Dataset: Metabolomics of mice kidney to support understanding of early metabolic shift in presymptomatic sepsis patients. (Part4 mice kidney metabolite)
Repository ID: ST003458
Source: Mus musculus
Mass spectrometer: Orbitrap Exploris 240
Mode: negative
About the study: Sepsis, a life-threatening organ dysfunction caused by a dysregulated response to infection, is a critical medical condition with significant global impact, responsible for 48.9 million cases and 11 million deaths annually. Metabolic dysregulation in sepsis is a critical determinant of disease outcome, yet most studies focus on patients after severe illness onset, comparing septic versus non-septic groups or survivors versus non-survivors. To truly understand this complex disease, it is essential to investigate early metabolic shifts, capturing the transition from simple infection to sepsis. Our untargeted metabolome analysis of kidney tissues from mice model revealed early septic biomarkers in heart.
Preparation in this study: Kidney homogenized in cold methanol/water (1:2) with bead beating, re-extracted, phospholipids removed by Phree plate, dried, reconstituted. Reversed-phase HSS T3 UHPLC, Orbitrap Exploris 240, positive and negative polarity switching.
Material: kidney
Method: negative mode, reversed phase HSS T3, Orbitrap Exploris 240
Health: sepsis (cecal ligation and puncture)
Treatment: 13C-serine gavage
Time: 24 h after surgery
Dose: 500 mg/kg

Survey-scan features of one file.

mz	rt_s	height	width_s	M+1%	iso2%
133.014	266	1.0e5	3	-	-
453.034	266	1.0e5	2	-	-
175.942	266	9.8e4	5	-	-
163.040	266	9.4e4	3	-	-
143.119	266	8.9e4	3	-	-
169.098	266	8.8e4	3	-	-
506.063	267	3.1e5	3	31	-
288.120	267	2.5e5	3	-	-
215.104	267	2.0e5	5	8	82
346.125	267	1.3e5	3	-	-
353.123	267	1.2e5	3	-	-
381.189	267	1.2e5	2	-	-
243.099	267	1.1e5	5	-	-
324.989	267	4.2e5	5	-	-
708.380	267	2.9e5	3	91	-
315.968	267	1.5e5	5	-	-
305.939	267	1.5e5	4	-	-
231.099	268	3.3e5	3	10	-
213.088	268	1.9e5	3	-	-
642.286	268	1.5e5	3	-	-
653.317	269	5.6e5	3	35	-
343.210	269	1.6e5	3	-	-
173.093	269	1.2e5	3	-	-
127.870	269	1.0e5	2	-	-
267.146	269	4.2e5	3	12	-
308.162	269	2.7e5	3	-	-
364.003	269	2.0e5	3	-	-
318.131	269	1.9e5	3	-	-
353.974	269	1.5e5	3	-	-
306.008	269	1.3e5	3	-	-
316.036	269	1.2e5	3	-	-
343.946	269	1.2e5	3	-	-
135.902	270	5.9e5	8	2	32
352.100	270	2.2e5	3	-	-
197.902	270	1.3e5	8	-	-
215.868	271	3.6e5	5	-	-
125.873	271	3.3e5	5	-	-
127.870	271	2.3e5	4	-	-
217.866	271	2.2e5	5	-	-
354.178	271	1.8e5	3	-	-
136.910	271	1.6e5	6	-	-
180.900	271	1.5e5	6	-	-
263.023	271	1.3e5	3	-	-
128.878	271	1.1e5	6	-	-
258.182	271	1.0e5	3	-	-
219.845	271	9.7e4	7	-	-
207.837	271	9.6e4	5	-	-
205.840	271	9.6e4	5	-	-
132.868	271	2.5e5	6	-	-
134.865	271	2.0e5	6	-	-
126.881	271	1.6e5	6	-	-
170.871	271	1.3e5	6	-	-
155.874	271	1.2e5	6	-	-
164.836	271	1.1e5	5	-	-
183.848	271	1.0e5	5	-	-
329.220	271	1.0e5	3	-	-
136.863	271	9.4e4	5	-	-
237.934	272	4.6e5	3	7	31
247.962	272	3.8e5	3	-	-
160.842	272	3.6e5	5	3	90
103.040	272	3.2e5	3	-	-
227.905	272	3.1e5	3	-	-
277.086	272	3.0e5	3	-	-
229.902	272	2.1e5	3	-	-
260.125	272	1.2e5	3	-	-
468.016	273	8.9e4	3	-	-
429.247	274	4.9e5	3	-	-
574.309	274	2.4e5	2	57	-
244.130	274	1.1e5	3	-	-
684.428	274	1.1e5	3	-	-
387.225	274	9.6e4	3	-	-
337.960	274	1.1e5	3	-	-
108.020	275	3.1e5	3	7	-
296.956	275	2.9e5	3	-	-
313.959	275	2.2e5	3	-	-
152.023	275	1.7e5	3	-	-
286.928	275	1.2e5	4	-	-
288.120	275	9.1e4	4	-	-
759.438	276	5.1e5	3	41	-
250.922	276	9.8e4	5	-	-
295.094	276	5.9e5	3	-	-
308.125	276	4.5e5	3	-	-
345.214	276	3.7e5	3	-	-
248.925	276	1.5e5	5	-	-
218.067	276	1.4e5	3	-	-
89.024	277	6.5e5	27	-	-
551.295	277	4.4e5	3	25	-
187.109	277	2.5e5	3	-	-
356.000	277	1.8e5	3	-	-
376.057	277	1.3e5	3	-	-
372.225	277	1.3e5	3	-	-
366.028	277	1.2e5	3	-	-
357.997	277	1.1e5	3	-	-
289.068	278	7.0e5	3	11	-
387.985	278	5.9e5	3	14	-
367.927	278	4.4e5	3	16	61
377.956	278	4.1e5	3	13	33
407.052	278	2.2e5	3	19	-
200.056	278	1.6e5	3	-	-
342.987	278	1.5e5	3	-	-
